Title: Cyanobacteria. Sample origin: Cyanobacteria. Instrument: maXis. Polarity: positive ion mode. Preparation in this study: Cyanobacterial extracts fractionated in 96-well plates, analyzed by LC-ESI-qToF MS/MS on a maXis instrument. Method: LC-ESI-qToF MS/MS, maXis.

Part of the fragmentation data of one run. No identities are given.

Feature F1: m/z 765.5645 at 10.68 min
731.5336		4836
730.5301		4512
729.5306		3303
711.5140		4512
566.8938		5908
563.8624		3022
430.9069		3489
362.9169		3674
227.1400		2744
226.9497		10000

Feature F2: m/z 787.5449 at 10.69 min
785.5679		1849
498.8973		2253
480.9828		1791
362.9252		3092
306.8949		1821
301.2053		1704
226.9503		10000
197.9829		2485
158.9621		3901
124.0949		1821

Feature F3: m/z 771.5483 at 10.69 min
771.5370		10000
769.5219		4163
768.5206		426
566.8848		385
498.9021		787
430.9134		804
419.2296		467
362.9216		740
226.9493		1848
158.9628		513

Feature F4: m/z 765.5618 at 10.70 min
730.5278		2778
729.5180		4370
711.5192		3223
639.5005		2593
430.9139		3186
362.9272		4260
348.2874		2593
317.2079		2482
226.9504		10000
158.9632		3186

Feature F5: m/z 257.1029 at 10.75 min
255.1901		10000
254.9326		6610
240.2648		6451
221.1537		8063
215.8884		7740
187.0506		6610
163.1502		5483
125.0922		6451
120.9882		8387

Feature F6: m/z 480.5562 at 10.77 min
478.2286		2401
477.3022		646
448.9984		667
443.2974		1249
442.2967		3036
441.2963		10000
263.8817		807
256.2938		797
243.2877		915
188.1056		635

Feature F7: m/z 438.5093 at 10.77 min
435.3674		4946
371.8154		8964
371.1525		5873
315.1591		6287
300.9624		6805
261.1664		4845
242.2820		10000
214.2500		4946
188.1050		6082
129.9895		4637

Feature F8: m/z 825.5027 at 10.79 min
792.5122		388
791.5170		1696
790.5148		4199
789.5094		10000
771.5077		258
534.2759		243
533.2711		790
497.3036		371
477.2457		347
313.2696		400

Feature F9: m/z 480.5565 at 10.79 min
478.2334		4186
477.2949		1488
463.0925		1349
442.2984		2418
441.2952		10000
411.1134		1372
254.2842		1977
243.2847		1279
227.9531		1604
178.1141		1349

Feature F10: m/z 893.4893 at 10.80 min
849.4667		1139
847.4606		1932
828.4943		1564
827.4854		3865
826.4914		4370
825.4861		5469
791.5190		1427
790.5146		6021
789.5117		10000
480.5459		1042

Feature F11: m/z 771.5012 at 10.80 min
769.5200		10000
498.9007		918
430.9147		997
362.9233		1075
314.2789		884
313.2734		1064
281.8636		829
226.9487		2844
158.9667		840
123.0811		627

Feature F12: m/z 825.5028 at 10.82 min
792.5222		380
791.5163		1647
790.5137		4935
789.5120		10000
535.2868		329
533.2708		725
497.3084		383
478.2466		324
313.2691		626
275.2019		231

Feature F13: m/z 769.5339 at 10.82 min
766.5321		3557
634.8792		2752
588.4634		2115
566.8864		3591
498.9010		3927
430.9118		3255
313.2769		2987
226.9514		10000
158.9635		3120
113.0595		1913

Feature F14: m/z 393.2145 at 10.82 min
391.1907		4783
363.8364		5326
308.9606		5654
305.1974		4674
303.2290		4457
226.9750		4566
226.9507		10000
158.9702		6194
149.0204		6628

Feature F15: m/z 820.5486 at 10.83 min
818.5262		957
817.5101		943
790.5162		2014
789.5120		10000
587.4543		1100
533.2656		943
497.3083		1115
362.9284		1057
313.2744		1700
226.9499		1458

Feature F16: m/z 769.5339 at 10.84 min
767.5253		2727
766.5396		3284
634.8698		3308
566.8869		4597
498.9019		6747
430.9109		9448
362.9255		5886
313.2774		2323
226.9505		10000
158.9590		2653

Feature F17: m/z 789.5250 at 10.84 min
787.5082		3809
711.5040		4151
657.4697		4218
583.8630		5237
534.2795		6327
533.2669		6533
477.2585		5170
430.9104		4015
378.8165		3945
226.9460		10000

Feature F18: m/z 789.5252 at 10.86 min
787.5483		4691
749.5636		3585
533.2708		10000
522.5958		3807
496.3004		3628
495.2867		3761
477.2468		9515
362.9308		3408
226.9499		8053
158.9644		3408

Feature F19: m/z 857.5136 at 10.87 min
813.4734		778
791.5171		1611
790.5142		6201
789.5136		10000
442.2921		1677
441.2961		9521
439.5020		2588
438.4998		4678
430.9158		944
226.9547		778

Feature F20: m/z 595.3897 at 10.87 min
593.3079		4920
525.2838		10000
430.9406		4760
362.9167		9917
252.8796		4602
226.9534		7935
185.8948		5870
184.8871		5870
173.0772		4522
122.1007		5000

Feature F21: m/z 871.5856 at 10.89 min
871.5767		4072
594.2744		3181
593.2708		10000
592.2668		3772
533.2524		3188
455.3144		1311
439.4976		1427
438.5054		1486
226.9517		1477
158.9637		810

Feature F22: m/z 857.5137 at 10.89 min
855.5814		1337
792.5128		1642
791.5079		2522
790.5201		3926
789.5103		10000
442.2983		2217
441.2973		8052
440.5093		1539
438.5020		5991
226.9519		2759

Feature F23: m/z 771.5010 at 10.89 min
771.4921		10000
769.5168		3325
634.8753		1611
587.4650		2029
567.8923		1465
498.9019		2280
430.9118		3035
313.2761		1611
226.9497		5542
158.9600		2427

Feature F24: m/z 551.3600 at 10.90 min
551.3544		10000
507.2693		1316
482.2711		1140
481.2560		4036
282.2856		1075
270.9828		1228
254.2818		1206
229.1634		1140
226.9523		1908
127.0365		1053

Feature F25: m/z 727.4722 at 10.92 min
725.4891		5099
686.4349		10000
685.4343		8122
657.3528		5505
592.8165		4229
524.8206		3355
456.8555		7854
392.1968		3221
314.2168		3892
132.9843		3288

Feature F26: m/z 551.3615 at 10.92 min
551.3543		10000
549.4421		1118
549.2963		1014
548.8404		1305
548.5825		1615
548.4161		1387
514.3136		1097
507.3008		1035
481.2656		3022
129.9877		994

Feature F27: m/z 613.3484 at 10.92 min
613.3398		10000
611.4996		1775
610.6500		1357
443.2408		1273
378.9059		1002
269.9928		939
256.2406		1315
226.9512		2443
158.9980		1002
120.9883		939

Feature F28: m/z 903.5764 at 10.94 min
662.3044		6622
661.3007		10000
634.8855		2141
577.2826		3049
576.2634		3715
575.2672		4907
516.2429		2181
515.2487		4221
498.9001		2403
226.9481		4361

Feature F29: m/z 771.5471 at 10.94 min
769.5265		2287
768.5034		2902
566.9030		2049
498.9013		9386
430.9145		6898
362.9297		4198
226.9512		10000
184.8862		2663
158.9645		4539
156.9943		2151

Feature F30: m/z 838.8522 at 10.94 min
771.5462		1875
770.8467		1854
710.4399		1230
702.8685		4436
634.8793		2542
566.8896		5361
498.8913		1674
430.9108		1896
362.9214		1492
226.9496		10000

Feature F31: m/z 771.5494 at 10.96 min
702.8661		2566
634.8741		4162
566.8843		4483
498.8986		4826
430.9096		10000
362.9269		4645
226.9497		8263
158.9625		3514
133.0929		1737
108.0787		1879

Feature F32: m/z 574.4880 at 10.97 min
572.4262		7971
544.8367		7086
472.8970		6073
441.2842		10000
440.2198		6073
438.1652		7212
418.0396		7212
301.1736		6706
295.9771		6073
245.0889		6200

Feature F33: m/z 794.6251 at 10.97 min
750.5511		4846
749.5529		10000
732.5490		2847
731.5421		4832
713.5341		2539
678.5188		3030
677.5060		3308
660.5027		3154
659.5049		4062
511.4169		2246

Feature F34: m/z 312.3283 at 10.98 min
309.9267		10000
294.3119		6667
243.9343		5072
239.1460		5944
229.2353		6523
214.2204		7826
198.9694		7539
143.0246		5362
140.1048		6087
95.0845		6374

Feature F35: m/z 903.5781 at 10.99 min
663.3068		1900
662.3004		3823
661.2977		10000
576.2618		3628
575.2634		5605
547.2694		1824
515.2426		3381
473.2288		1727
265.9614		1684
226.9501		3186

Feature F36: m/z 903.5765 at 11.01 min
771.5370		1158
662.3013		3917
661.3002		10000
576.2632		2654
575.2612		6788
548.2734		1180
516.2441		1593
515.2407		3164
473.2282		1548
226.9475		2181

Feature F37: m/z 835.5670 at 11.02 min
772.5366		3232
771.5328		6510
702.8577		3704
579.3324		1414
566.8820		2205
498.8853		1948
430.9086		1969
362.9300		2119
226.9490		10000
158.9610		1841

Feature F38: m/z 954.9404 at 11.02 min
524.6006		1057
523.5958		2825
522.5933		10000
522.5182		565
495.5726		627
455.3181		523
380.2536		555
362.9246		513
345.9108		533
226.9456		1182

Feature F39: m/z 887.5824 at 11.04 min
828.5505		2274
827.5395		3223
593.2603		2893
575.2578		2803
533.2507		2075
515.2559		2252
456.3077		4813
455.3064		10000
362.9276		2208
226.9472		3444

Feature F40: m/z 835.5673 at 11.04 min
772.5498		1941
771.5274		1966
771.4946		1671
579.3125		1941
567.9014		2064
566.8876		3243
362.9269		1622
265.9593		1597
226.9497		10000
158.9586		1891

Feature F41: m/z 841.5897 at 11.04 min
772.5501		2277
771.5167		1597
702.8525		1973
566.8905		2771
498.8992		1667
431.9186		1643
430.9100		1456
291.1917		1597
228.9455		1479
226.9493		10000

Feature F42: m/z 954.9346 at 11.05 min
949.5984		588
524.6022		1323
523.5946		4307
522.5925		10000
495.5769		724
494.5805		567
452.4205		525
283.9688		525
278.1463		578
226.9487		1229

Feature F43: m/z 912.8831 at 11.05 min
910.5460		1146
909.5472		2866
523.5944		1166
522.5932		1186
496.5682		3083
495.5664		2708
494.5618		10000
455.3051		1759
372.0162		1107
226.9493		1937

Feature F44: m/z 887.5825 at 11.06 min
870.5624		1664
827.5409		1540
593.2750		2531
575.2665		2301
515.2327		2176
457.3232		1185
456.3158		1151
455.3116		10000
265.9574		2141
226.9489		1399

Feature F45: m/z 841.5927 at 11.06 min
839.5538		2311
838.5607		2380
771.5151		1556
702.8603		3614
634.8720		1807
566.8869		2357
430.9070		3547
362.9230		3066
226.9507		10000
158.9590		3204

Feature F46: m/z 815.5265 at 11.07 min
813.5530		10000
700.4394		4660
589.4578		5166
533.3243		4914
494.5645		5763
243.9337		4829
226.9499		8048
158.9627		6781
135.0065		4491
133.9840		4406

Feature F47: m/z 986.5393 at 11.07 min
563.8273		4719
517.2541		4241
495.5593		5918
455.3154		5200
430.9017		5278
366.1828		4561
281.1467		5601
280.1402		10000
265.9635		6240
226.9468		7280

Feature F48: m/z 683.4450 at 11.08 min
668.7181		3185
613.3347		5539
525.3117		2993
524.8420		2867
494.5670		2801
480.1000		2801
447.9072		3885
246.9712		3056
226.9476		10000
185.8898		3122

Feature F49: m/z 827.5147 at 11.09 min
827.5036		10000
825.5601		1066
825.4984		1357
793.5266		3555
792.5260		4685
791.5289		6528
535.2917		1632
494.5660		921
439.5014		986
226.9483		1503

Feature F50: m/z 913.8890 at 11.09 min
910.5414		1256
596.8169		859
495.5653		4678
494.5630		10000
480.5470		1818
446.8884		926
399.2671		859
321.9935		843
294.9436		1190
226.9525		1388

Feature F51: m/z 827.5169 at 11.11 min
825.5549		482
793.5381		1351
792.5315		4165
791.5307		10000
774.5167		585
771.5134		723
702.8795		533
479.2716		482
319.2209		473
314.2703		731

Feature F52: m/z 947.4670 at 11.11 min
947.4581		10000
836.3129		670
812.8464		495
524.6100		670
472.9378		546
344.1754		485
336.9404		505
318.8811		588
265.9627		1237
226.9505		1536

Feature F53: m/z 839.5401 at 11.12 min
773.5487		1376
772.5435		4165
771.5416		10000
770.8657		1157
702.8600		1927
566.8898		1118
430.9186		1825
362.9292		1208
226.9510		4189
158.9644		1182

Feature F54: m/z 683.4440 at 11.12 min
683.4356		10000
681.5361		988
569.3549		655
526.8435		603
415.1853		603
413.1965		783
412.1089		655
239.0915		629
209.0501		668
158.9732		629

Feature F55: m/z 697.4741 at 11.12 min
693.4915		6155
686.5542		9235
599.2631		6925
546.3636		6794
527.3507		6412
513.3687		8208
403.9676		6925
360.8709		7182
311.2928		10000
158.9651		9618

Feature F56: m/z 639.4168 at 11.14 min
639.4088		10000
637.3573		877
569.3139		1486
455.3154		679
401.9438		1033
273.1519		750
239.2361		693
230.1049		665
226.9525		1202
167.1076		721

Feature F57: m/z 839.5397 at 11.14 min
772.5444		3855
771.5420		10000
702.8668		2634
567.8965		1393
566.8871		3359
498.9027		2080
430.9158		3589
362.9232		2615
226.9513		8110
158.9675		1603

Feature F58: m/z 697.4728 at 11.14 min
697.4641		10000
693.5020		2260
693.4528		1199
471.2685		1002
430.9161		3379
403.9036		1022
265.1910		1100
243.9414		982
226.9496		2240
158.9635		1572

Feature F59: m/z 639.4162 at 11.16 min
639.4071		10000
637.4042		920
636.4016		878
572.3404		765
320.1650		751
265.9604		1020
226.9481		1147
158.9693		793
132.9866		751
129.9870		751

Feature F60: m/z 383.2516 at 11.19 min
345.2203		1091
344.2195		5005
343.2248		1853
342.2212		10000
317.2100		923
315.2095		2086
259.1485		515
245.1274		665
231.1135		480
214.0646		462
